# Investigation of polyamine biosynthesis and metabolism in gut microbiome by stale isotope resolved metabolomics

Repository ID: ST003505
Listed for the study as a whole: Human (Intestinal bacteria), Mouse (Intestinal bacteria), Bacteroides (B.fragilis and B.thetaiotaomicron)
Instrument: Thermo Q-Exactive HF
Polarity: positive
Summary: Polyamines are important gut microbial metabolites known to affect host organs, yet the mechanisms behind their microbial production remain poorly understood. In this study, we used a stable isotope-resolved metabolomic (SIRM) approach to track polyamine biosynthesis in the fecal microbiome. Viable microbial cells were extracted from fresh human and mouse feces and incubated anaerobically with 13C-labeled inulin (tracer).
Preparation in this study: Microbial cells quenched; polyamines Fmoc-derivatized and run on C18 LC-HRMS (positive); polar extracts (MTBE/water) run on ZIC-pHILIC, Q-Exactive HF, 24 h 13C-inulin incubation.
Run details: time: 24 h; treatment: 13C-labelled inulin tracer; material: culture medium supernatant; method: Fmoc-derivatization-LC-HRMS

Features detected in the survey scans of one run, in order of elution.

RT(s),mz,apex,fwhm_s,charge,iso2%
504,80.0500,1.3e6,3,-,-
504,130.1548,1.2e6,2,-,-
504,217.1070,6.7e5,6,-,-
504,130.1989,5.4e5,3,-,-
504,114.0915,2.8e6,5,-,-
505,98.5124,6.1e5,27,-,-
505,102.1280,1.5e6,2,-,-
505,277.2158,6.3e5,10,1,-
505,351.1698,6.1e5,6,-,-
505,130.1189,5.5e5,3,-,-
506,136.0214,1.8e6,4,-,-
506,88.1125,1.4e6,20,-,-
506,80.0500,1.4e6,2,-,-
506,295.2263,5.6e5,10,-,-
506,102.0916,7.5e5,21,-,-
506,357.2782,6.3e5,8,-,-
507,104.0497,1.9e6,4,-,-
507,137.1323,8.3e5,21,-,-
507,195.0802,7.1e5,7,1,-
507,187.1350,2.2e6,5,-,-
507,130.1540,1.6e6,8,1,-
507,130.1995,5.9e5,3,-,-
507,161.1557,5.2e5,5,-,-
508,185.1283,9.2e5,6,-,-
508,428.2813,7.0e5,5,1,-
508,415.2103,6.8e5,5,-,-
508,188.1383,6.1e5,4,-,-
508,89.0602,2.5e6,3,-,-
508,139.1116,1.7e6,22,1,-
508,102.1280,1.5e6,3,-,-
508,149.0959,6.8e5,6,1,-
509,136.0214,1.8e6,19,-,-
510,241.0855,6.2e5,5,1,-
510,311.1847,5.0e5,4,1,-
510,130.1189,5.3e5,4,-,-
510,130.1541,1.6e6,16,-,-
510,405.2053,1.1e6,4,1,-
511,102.1280,1.7e6,15,-,-
511,104.0497,2.1e6,5,-,-
512,118.0652,1.1e6,10,-,-
512,115.0344,9.5e5,2,-,-
512,187.1115,2.1e6,7,1,-
513,116.0527,1.8e6,33,-,-
513,105.0338,9.5e5,6,-,-
513,130.1990,5.3e5,6,-,-
514,762.2333,6.8e5,6,-,-
514,373.3030,5.9e5,8,-,-
514,573.6621,1.2e6,7,-,-
515,104.0497,2.1e6,2,-,-
515,91.0394,1.9e6,18,-,-
515,103.0756,5.4e5,3,-,-
515,756.2750,9.7e5,2,-,-
515,275.2576,6.5e5,2,-,-
515,294.1121,2.5e6,7,-,-
515,165.0697,1.4e6,9,-,-
515,212.1066,1.4e6,7,-,-
515,574.1636,7.6e5,5,-,-
515,338.1024,5.2e5,5,-,-
516,92.5311,1.4e6,8,-,-
516,176.0617,6.3e5,2,-,-
516,565.6729,5.8e5,5,-,-
516,91.9868,8.3e5,5,-,-
516,193.0469,7.7e5,4,-,-
516,160.0239,2.0e6,7,-,-
516,194.0962,1.8e6,7,-,-
516,295.1154,6.7e5,2,-,-
517,295.2872,8.6e5,5,-,-
517,137.0595,6.5e5,2,-,-
517,115.0445,1.3e6,8,-,-
517,115.1118,1.3e6,40,-,-
517,88.0479,1.0e6,5,-,-
517,370.3238,9.8e5,2,-,-
517,115.0732,9.6e5,3,-,-
517,177.0698,8.5e5,4,-,-
517,143.1066,6.0e5,2,-,-
518,81.0704,2.3e6,21,-,-
518,179.0959,1.2e6,8,-,-
518,150.0645,7.2e5,2,-,-
518,373.1366,2.9e6,8,-,-
518,370.1596,1.7e6,9,-,-
518,115.0311,6.0e5,5,-,-
518,179.0775,2.5e6,5,-,-
518,115.0718,1.3e6,2,-,-
518,447.3465,6.8e5,7,-,-
518,130.1984,5.4e5,5,-,-
519,85.0653,9.7e5,28,-,-
519,369.9338,7.8e5,3,-,-
519,104.0497,2.0e6,3,-,-
519,129.1274,8.7e5,13,-,-
519,566.1744,5.5e5,2,-,-
519,149.9773,6.0e5,3,-,-
519,176.0615,5.2e5,1,-,-
520,115.0357,1.6e6,1,-,-
520,102.0916,7.6e5,4,-,-
521,149.0637,1.4e6,2,-,-
521,294.1484,8.5e5,6,-,-
521,149.0447,6.7e5,17,-,-
521,393.2855,6.0e5,4,-,-
521,392.2865,5.3e5,5,-,-
521,761.2305,1.5e6,12,-,-
521,196.0836,8.6e5,4,-,-
521,376.2587,6.8e5,5,-,-
521,130.1547,1.5e6,11,-,-
522,239.0699,9.6e5,6,-,-
522,130.1190,5.5e5,7,-,-
522,121.1013,6.6e5,81,-,-
525,89.0602,2.7e6,17,-,-
525,130.1540,1.6e6,8,-,-
525,123.1170,5.6e5,88,-,-
525,136.0214,1.6e6,1,-,-
525,130.1990,5.7e5,6,-,-
526,130.1545,1.7e6,9,-,-
527,195.1377,1.2e6,6,1,-
527,87.0809,7.8e5,116,1,-
527,89.0601,2.5e6,2,-,-
527,130.1186,5.8e5,3,1,-
528,445.2114,1.2e6,7,1,7
528,102.1280,1.6e6,11,-,-
529,91.0395,1.2e6,2,-,-
529,80.0500,1.4e6,5,1,-
529,130.1993,5.6e5,2,-,-
529,102.0916,6.8e5,28,-,-
529,109.1014,6.1e5,109,1,-
530,81.0704,2.0e6,6,-,-
530,104.0497,1.4e6,2,1,-
530,136.0213,1.7e6,3,-,-
530,79.0548,1.5e6,9,-,-
530,271.0783,5.5e5,5,-,-
531,89.0601,2.5e6,3,-,-
531,116.0527,1.7e6,19,-,-
531,131.1565,8.5e5,3,-,-
531,104.0708,5.7e5,1,-,-
532,101.0964,1.3e6,3,-,-
533,81.0704,1.9e6,6,-,-
533,104.0497,1.8e6,4,-,-
533,136.0214,1.7e6,3,-,-
533,130.1986,6.0e5,6,-,-
534,281.1379,1.8e6,7,1,-
534,446.2530,6.8e5,8,1,-
534,295.1172,5.9e5,7,1,-
534,89.0601,2.6e6,4,-,-
534,135.0803,1.3e6,7,1,-
534,397.2004,6.2e5,5,1,-
535,114.0915,2.8e6,8,-,-
535,118.0652,1.2e6,16,-,-
535,453.1667,1.1e6,7,1,-
535,130.1191,6.7e5,6,-,-
536,102.1280,1.7e6,8,1,-
536,437.1927,2.4e6,7,1,-
536,284.3307,1.4e6,10,-,-
537,130.1542,1.6e6,8,-,-
537,80.0500,1.5e6,12,-,-
538,81.0704,1.9e6,2,1,-
538,79.0548,1.5e6,2,-,-
538,328.1443,1.4e6,7,1,-
538,131.1560,9.6e5,27,-,-
538,116.0343,7.4e5,16,-,-
538,149.0447,6.3e5,78,-,-
538,149.0959,5.1e5,9,-,-
539,89.0601,2.7e6,8,-,-
539,178.0774,2.0e6,8,-,-
539,364.0938,1.1e6,8,1,13
539,357.1802,6.0e5,8,1,-
539,136.0214,1.8e6,6,-,-
539,149.0636,8.0e5,5,1,-
539,139.1116,1.4e6,5,-,-
540,149.0636,6.9e5,2,-,-
540,95.0859,6.5e5,67,-,-
541,91.0394,1.6e6,13,1,-
541,337.2003,5.2e5,8,-,-
541,130.1542,1.6e6,5,-,-
541,79.0548,1.4e6,3,-,-
541,83.0860,5.5e5,75,-,-
542,136.0214,1.7e6,3,-,-
542,153.1272,2.9e6,119,-,-
542,130.1213,5.7e5,4,-,-
543,114.0915,2.6e6,3,-,-
543,183.0802,2.4e6,9,-,-
543,297.2420,2.1e6,7,1,-
543,315.2525,9.8e5,6,1,-
543,130.1990,6.2e5,5,-,-
544,129.1275,1.9e6,5,1,-
544,136.0214,1.7e6,2,-,-
544,79.0548,1.5e6,5,-,-
544,111.1170,1.3e6,8,1,-
544,279.2315,2.2e6,7,1,-
544,193.1010,7.1e5,7,-,-
545,121.0648,9.5e5,8,1,-
545,337.2343,1.3e6,6,1,-
546,130.1188,6.2e5,3,-,-
546,186.1850,5.9e5,8,1,-
546,415.1859,8.7e5,25,-,-
546,198.1850,5.7e5,7,-,-
546,85.0653,7.8e5,7,-,-
546,88.0761,5.3e5,35,-,-
547,130.1540,1.7e6,9,-,-
547,102.1280,1.7e6,6,-,-
547,136.0214,1.7e6,5,-,-
547,101.0964,1.3e6,5,-,-
548,89.0602,2.4e6,4,-,-
548,81.0704,2.1e6,8,-,-
548,360.0835,1.6e6,4,-,-
548,376.0575,1.3e6,6,1,7
548,383.1594,1.1e6,7,1,-
548,130.1188,6.8e5,2,-,-
549,88.1125,1.7e6,35,-,-
549,130.1209,5.4e5,2,-,-
549,116.0528,1.7e6,10,-,-
549,135.1166,1.0e6,89,-,-
549,130.1991,6.5e5,2,-,-
550,102.1280,1.7e6,1,-,-
550,136.0214,1.6e6,2,-,-
550,89.0602,2.5e6,3,-,-
550,101.0964,1.4e6,2,-,-
551,139.1116,1.4e6,13,-,-
552,114.0915,2.9e6,11,-,-
552,80.0500,1.4e6,3,1,-
552,102.1280,1.7e6,2,-,-
553,89.0602,2.3e6,1,-,-
553,302.2685,1.1e6,11,1,-
553,101.0964,1.4e6,6,-,-
554,89.0602,2.3e6,2,1,-
554,81.0704,1.9e6,7,-,-
554,136.0214,1.6e6,3,1,-
554,79.0548,1.5e6,22,1,-
554,91.0394,1.4e6,4,-,-
554,80.0500,1.4e6,2,-,-
556,89.0602,2.3e6,2,-,-
556,130.1203,5.7e5,3,-,-
556,80.0500,1.3e6,1,-,-
557,89.0602,2.5e6,3,-,-
557,227.2002,7.8e5,7,1,-
557,124.0869,5.3e5,14,-,-
557,111.1170,1.3e6,2,-,-
558,130.1542,1.8e6,9,-,-
558,139.1116,1.4e6,8,-,-
559,163.0388,6.8e5,10,-,-
559,224.1277,5.5e5,76,1,-
559,116.0528,1.7e6,10,-,-
559,114.0915,2.9e6,2,-,-
559,130.1542,1.7e6,5,-,-
559,130.1548,1.7e6,2,-,-
559,91.0394,1.4e6,5,-,-
560,89.0602,2.4e6,1,-,-
560,136.0214,1.7e6,6,-,-
560,102.1280,1.9e6,6,-,-
560,131.1561,9.4e5,4,-,-
560,199.1690,2.2e6,7,-,-
561,111.1170,2.9e6,4,1,-
561,81.0704,2.0e6,4,-,-
561,104.0497,1.8e6,3,-,-
561,129.1274,7.8e5,39,-,-
561,124.0869,5.1e5,4,-,-
561,357.2782,1.3e6,6,1,-
561,89.0602,2.2e6,2,-,-
562,114.0915,2.8e6,6,-,-
562,88.1125,1.7e6,5,-,-
562,102.0916,6.8e5,24,-,-
562,111.1172,2.5e6,2,-,-
562,102.1280,1.7e6,2,-,-
563,91.0394,1.3e6,1,-,-
563,115.1119,9.2e5,95,-,-
564,81.0704,1.9e6,5,-,-
564,136.0215,1.6e6,2,-,-
565,80.0500,1.3e6,2,-,-
565,131.1566,7.9e5,2,-,-
565,359.1645,1.4e6,7,-,-
566,89.0602,2.3e6,5,-,-
566,136.0214,1.6e6,4,-,-
567,302.2685,2.7e6,7,1,-
567,102.1280,1.7e6,4,-,-
567,91.0394,1.4e6,9,-,-
567,114.0915,2.8e6,9,-,-
568,102.1280,1.9e6,5,-,-
569,113.0963,5.3e5,96,-,-
569,89.0602,2.2e6,3,-,-
569,80.0501,1.4e6,3,-,-
569,81.0704,1.7e6,3,-,-
569,131.1560,9.8e5,6,-,-
569,150.0265,9.7e5,59,-,-
569,85.0653,8.1e5,35,-,-
570,136.0214,1.6e6,2,-,-
570,80.0500,1.5e6,1,-,-
571,88.1125,1.7e6,4,-,-
571,139.1116,1.4e6,7,-,-
571,136.0214,1.6e6,5,-,-
571,188.1068,8.7e5,7,1,-
571,130.1183,6.0e5,2,-,-
572,81.0705,1.6e6,2,-,-
572,80.0500,1.4e6,4,-,-
572,209.1533,1.1e6,7,1,-
572,89.0601,2.2e6,3,-,-
572,88.1125,1.7e6,3,-,-
572,174.1276,1.1e6,7,-,-
573,116.0528,1.4e6,2,1,-
574,79.0548,1.3e6,4,-,-
574,130.1549,2.0e6,3,-,-
574,102.1280,1.9e6,2,-,-
574,130.1181,6.3e5,4,-,-
575,89.0602,2.3e6,2,-,-
575,81.0704,1.8e6,2,-,-
575,88.1125,1.7e6,3,-,-
575,91.0394,1.3e6,5,-,-
576,101.0964,1.3e6,9,-,-
576,104.0497,2.0e6,2,1,-
576,139.1116,1.4e6,10,-,-
576,102.0916,6.5e5,3,-,-
576,136.0214,1.5e6,3,-,-
577,80.0500,1.4e6,4,-,-
577,131.1565,9.3e5,2,-,-
577,102.1280,1.9e6,6,-,-
578,81.0704,1.8e6,7,-,-
581,130.1189,7.0e5,4,1,-
582,91.0394,1.5e6,9,-,-
582,79.0548,1.3e6,6,-,-
582,80.0500,1.5e6,3,-,-
582,131.1560,9.3e5,2,-,-
583,102.1280,1.8e6,3,-,-
583,88.1125,1.7e6,6,-,-
583,116.0528,1.6e6,5,-,-
583,124.0869,5.9e5,22,-,-
583,114.0915,2.7e6,2,-,-
583,81.0704,1.8e6,15,-,-
583,130.1989,7.1e5,5,-,-
584,136.0214,1.7e6,10,-,-
584,79.0548,1.4e6,7,-,-
584,88.1125,1.6e6,2,-,-
584,104.0497,1.5e6,2,1,-
584,101.0964,1.1e6,2,-,-
585,102.1280,1.8e6,3,-,-
585,81.0704,1.6e6,1,-,-
585,131.1646,7.1e5,9,-,-
585,124.0869,6.0e5,2,-,-
586,114.0915,2.7e6,5,-,-
586,88.0761,5.2e5,119,-,-
586,253.1793,7.7e5,7,1,-
587,306.2423,6.9e5,7,1,-
587,88.1125,1.8e6,5,-,-
588,99.5125,6.3e5,19,-,-
588,102.0916,6.2e5,14,-,-
588,139.1116,1.3e6,9,-,-
588,108.0527,7.6e5,77,-,-
589,101.0964,1.2e6,6,-,-
589,91.0394,1.4e6,5,-,-
589,104.0497,1.5e6,3,-,-
590,130.1192,7.6e5,2,1,-
590,171.1377,1.2e6,7,1,-
590,131.1560,9.8e5,9,-,-
590,149.0595,6.6e5,7,-,-
590,136.0214,1.5e6,3,-,-
591,130.1203,6.4e5,3,-,-
591,88.1125,1.7e6,3,-,-
592,80.0500,1.5e6,6,1,-
592,200.2006,6.9e5,11,1,-
593,79.0548,1.3e6,7,-,-
593,101.0964,1.1e6,7,-,-
593,130.1541,2.3e6,9,-,-
593,102.1280,1.8e6,2,-,-
593,91.0394,1.4e6,7,-,-
593,130.1989,7.3e5,6,-,-
593,507.2274,8.1e5,7,1,-
594,95.0859,5.1e5,39,-,-
594,80.0500,1.5e6,6,-,-
595,130.1186,7.0e5,3,-,-
595,272.1277,6.1e5,5,1,-
596,104.0497,1.7e6,7,1,-
596,428.4456,1.2e6,10,-,-
596,136.0214,1.6e6,1,-,-
597,89.0602,2.2e6,8,-,-
597,114.0915,2.8e6,4,-,-
597,139.1116,1.3e6,18,-,-
599,99.5125,6.6e5,11,-,-
599,80.0500,1.5e6,7,-,-
600,136.0214,1.6e6,5,-,-
600,88.1125,1.8e6,7,-,-
601,102.1280,1.9e6,9,-,-
601,124.0869,6.6e5,18,-,-
601,114.0915,2.7e6,2,-,-
601,81.0704,1.6e6,2,-,-
601,116.0527,1.5e6,4,-,-
602,136.0214,1.5e6,2,-,-
602,79.0548,1.3e6,6,-,-
603,91.0394,1.3e6,2,1,-
603,130.1989,7.5e5,4,1,-
604,101.0964,1.1e6,9,-,-
605,102.1280,2.0e6,4,-,-
606,88.1125,1.9e6,4,-,-
606,130.1546,2.4e6,7,-,-
606,91.0394,1.2e6,4,-,-
607,114.0915,2.6e6,6,-,-
607,81.0704,1.6e6,5,-,-
608,116.0528,1.5e6,71,-,-
609,89.0601,2.0e6,5,-,-
609,104.0497,1.2e6,4,-,-
609,79.0548,1.2e6,5,-,-
609,136.0214,1.5e6,10,-,-
610,88.1125,2.0e6,4,-,-
610,139.1116,1.2e6,62,-,-
611,81.0704,1.7e6,3,-,-
612,114.0915,2.6e6,5,-,-
